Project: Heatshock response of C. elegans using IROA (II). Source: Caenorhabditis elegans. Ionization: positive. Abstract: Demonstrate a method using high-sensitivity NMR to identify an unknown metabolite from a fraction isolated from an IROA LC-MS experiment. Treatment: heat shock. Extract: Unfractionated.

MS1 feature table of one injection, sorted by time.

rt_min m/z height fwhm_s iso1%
6.34 227.128 1.8e6 4 13
6.34 179.064 1.1e7 3 10
6.34 202.144 2.0e6 3 11
6.34 224.126 1.8e6 3 12
6.38 679.512 1.2e7 3 40
6.38 340.260 5.7e6 3 39
6.38 701.494 3.5e6 3 39
6.39 211.133 2.7e6 9 14
6.39 110.522 2.6e6 5 -
6.40 107.049 1.7e6 3 -
6.42 142.123 4.2e6 4 10
6.44 195.138 2.6e6 4 15
6.44 299.149 1.8e7 3 16
6.44 212.165 1.8e7 3 12
6.44 321.131 1.7e7 3 16
6.44 252.157 1.3e7 3 12
6.44 165.076 7.5e6 3 6
6.44 135.081 7.3e6 3 11
6.44 316.175 3.6e6 3 15
6.44 337.105 2.5e6 3 18
6.44 188.165 2.0e6 3 13
6.44 197.117 1.9e6 5 -
6.44 344.207 1.8e6 3 20
6.44 275.233 1.8e6 3 15
6.46 110.522 2.6e6 6 -
6.46 185.117 1.8e6 7 11
6.47 199.133 2.3e6 5 10
6.48 227.164 2.4e6 4 14
6.49 246.170 2.4e6 11 11
6.49 315.109 2.3e6 3 -
6.54 253.191 1.6e6 3 28
6.56 183.102 1.9e6 9 -
6.57 81.521 3.7e6 10 -
6.58 110.522 2.6e6 6 -
6.59 287.114 2.7e6 3 -
6.59 288.117 1.6e6 3 32
6.61 325.068 2.0e6 3 -
6.64 254.125 3.0e6 3 -
6.64 243.088 8.3e6 3 -
6.64 244.091 4.8e6 3 28
6.64 255.128 4.1e6 3 -
6.64 185.115 3.1e6 6 -
6.64 253.121 1.8e6 3 -
6.65 163.133 1.9e7 8 9
6.65 107.070 2.8e6 7 6
6.65 308.236 2.4e6 3 -
6.65 307.233 2.1e6 3 -
6.65 294.189 1.8e6 3 -
6.65 293.186 2.4e6 3 -
6.66 274.165 2.5e6 5 19
6.67 167.107 3.0e6 4 11
6.67 202.144 2.9e6 3 8
6.68 177.164 1.0e7 3 14
6.68 195.174 7.0e6 3 15
6.68 253.177 4.5e6 3 14
6.68 213.185 4.0e6 3 15
6.68 185.117 3.2e6 3 10
6.70 284.058 3.5e6 4 11
6.70 155.060 2.6e6 4 15
6.71 280.152 1.7e6 3 13
6.71 258.170 1.6e6 3 15
6.72 109.101 3.1e6 3 -
6.72 325.162 2.6e6 3 -
6.72 326.166 1.8e6 3 35
6.73 155.107 3.1e6 3 -
6.73 173.117 2.5e6 3 -
6.74 255.219 9.2e6 3 31
6.76 248.211 3.2e6 3 33
6.76 110.522 2.6e6 11 -
6.77 269.136 2.7e6 8 12
6.77 183.138 2.1e6 9 -
6.78 241.204 1.6e6 3 31
6.80 141.091 2.7e6 18 16
6.83 186.149 6.8e6 10 12
6.83 208.131 2.1e6 9 -
6.84 183.102 2.0e6 4 -
6.85 110.522 2.9e6 5 -
6.85 109.101 3.2e6 4 12
6.85 155.107 2.3e6 4 -
6.85 173.117 1.8e6 3 8
6.86 268.063 1.7e6 3 -
6.86 229.144 3.6e6 6 12
6.87 250.141 1.3e7 3 13
6.87 273.217 2.2e6 3 15
6.88 259.017 1.7e6 3 -
6.91 213.149 1.8e6 4 15
6.92 143.107 1.4e7 3 -
6.92 161.117 1.4e7 3 -
6.92 168.141 1.2e7 3 -
6.92 150.130 1.1e7 3 -
6.92 207.159 8.6e6 3 11
6.92 167.137 8.5e6 3 -
6.92 149.127 8.0e6 3 -
6.92 313.162 6.5e6 3 -
6.92 308.207 5.8e6 3 -
6.92 144.110 5.1e6 3 18
6.92 162.121 4.9e6 3 20
6.92 166.134 4.5e6 3 -
6.92 314.165 4.1e6 3 32
6.92 148.124 4.1e6 3 -
6.92 325.202 3.9e6 3 -
6.92 320.247 3.9e6 3 -
6.92 309.211 3.6e6 3 29
6.92 324.199 3.6e6 3 -
6.92 319.244 3.2e6 3 -
6.92 129.127 2.7e6 10 11
6.92 326.206 2.6e6 3 -
6.92 321.250 2.5e6 3 -
6.92 224.186 2.5e6 3 -
6.92 127.112 2.5e6 11 10
6.92 323.196 2.4e6 3 -
6.92 318.240 2.3e6 3 -
6.92 118.104 1.8e6 3 -
6.92 309.227 7.9e6 6 16
6.92 110.522 2.9e6 7 -
6.92 326.254 2.4e6 6 20
6.92 111.080 2.3e6 4 -
6.93 153.091 3.4e6 6 11
6.94 331.209 2.7e6 6 15
6.94 237.149 2.0e6 4 14
6.97 89.507 4.5e6 93 -
6.99 110.522 2.8e6 2 -
6.99 233.150 2.5e6 3 10
6.99 201.123 2.0e6 3 9
7.00 155.047 2.7e6 5 -
7.00 183.078 1.6e7 5 7
7.00 198.149 1.6e7 3 12
7.00 216.160 1.0e7 3 12
7.00 238.141 7.1e6 3 9
7.03 360.228 2.1e6 3 -
7.03 361.232 2.0e6 3 -
7.03 378.289 1.6e6 3 -
7.05 242.175 1.0e7 5 15
7.05 282.168 5.1e6 5 15
7.05 197.117 4.8e6 12 -
7.05 299.147 3.5e6 3 13
7.06 200.165 1.6e6 3 10
7.07 81.521 4.1e6 56 -
7.07 110.522 3.2e6 6 -
7.08 137.096 2.7e6 20 10
7.08 226.180 2.7e6 3 14
7.08 266.173 2.6e6 4 14
7.09 260.186 3.6e6 3 14
7.10 183.102 2.6e6 5 11
7.12 213.091 2.3e6 3 16
7.12 202.180 6.8e6 3 11
7.13 110.522 2.7e6 2 -
7.14 508.185 9.9e6 3 -
7.14 509.189 8.1e6 3 -
7.14 507.182 6.9e6 3 -
7.14 506.179 3.8e6 3 -
7.14 251.185 3.3e6 3 13
7.14 268.212 2.2e6 3 12
7.15 492.131 1.3e7 4 -
7.15 493.135 1.1e7 4 42
7.15 505.175 1.9e6 3 -
7.17 211.169 1.8e7 3 13
7.17 251.162 8.0e6 3 13
7.17 193.159 4.0e6 3 13
7.17 110.522 2.8e6 3 -
7.17 200.165 2.4e6 3 12
7.17 171.149 1.4e7 3 10
7.18 141.091 3.8e6 4 6
7.20 211.097 1.2e7 3 13
7.20 105.034 2.8e6 3 7
7.21 175.089 2.1e6 3 -
7.21 143.063 1.8e6 4 -
7.21 136.039 1.7e6 4 -
7.21 168.066 2.0e6 3 -
7.23 139.112 2.0e6 4 11
7.23 243.207 1.9e6 3 12
7.25 499.111 1.8e6 3 -
7.25 500.115 1.8e6 4 50
7.26 479.173 3.8e6 4 -
7.26 462.116 2.9e6 4 -
7.26 463.119 2.8e6 4 46
7.26 478.170 2.7e6 4 -
7.26 480.177 2.6e6 4 -
7.26 145.079 1.8e6 4 -
7.26 477.167 1.8e6 4 -
7.26 127.068 1.7e6 5 -
7.28 110.522 2.7e6 3 -
7.28 152.017 5.6e6 3 7
7.31 177.149 7.0e6 4 9
7.31 199.130 3.3e6 3 9
7.32 215.128 1.9e6 3 12
7.33 213.149 2.2e6 6 14
7.34 195.138 1.7e6 6 -
7.35 110.522 2.8e6 4 -
7.36 268.063 1.6e6 10 12
7.36 244.191 6.3e6 3 14
7.36 110.522 2.7e6 2 -
7.37 266.173 5.9e6 3 13
7.42 110.522 2.6e6 2 -
7.42 299.162 2.0e6 4 13
7.46 110.522 3.1e6 6 -
7.47 195.994 1.9e6 269 -
7.48 210.141 1.0e7 3 25
7.48 203.118 9.3e6 3 -
7.48 208.135 7.6e6 3 -
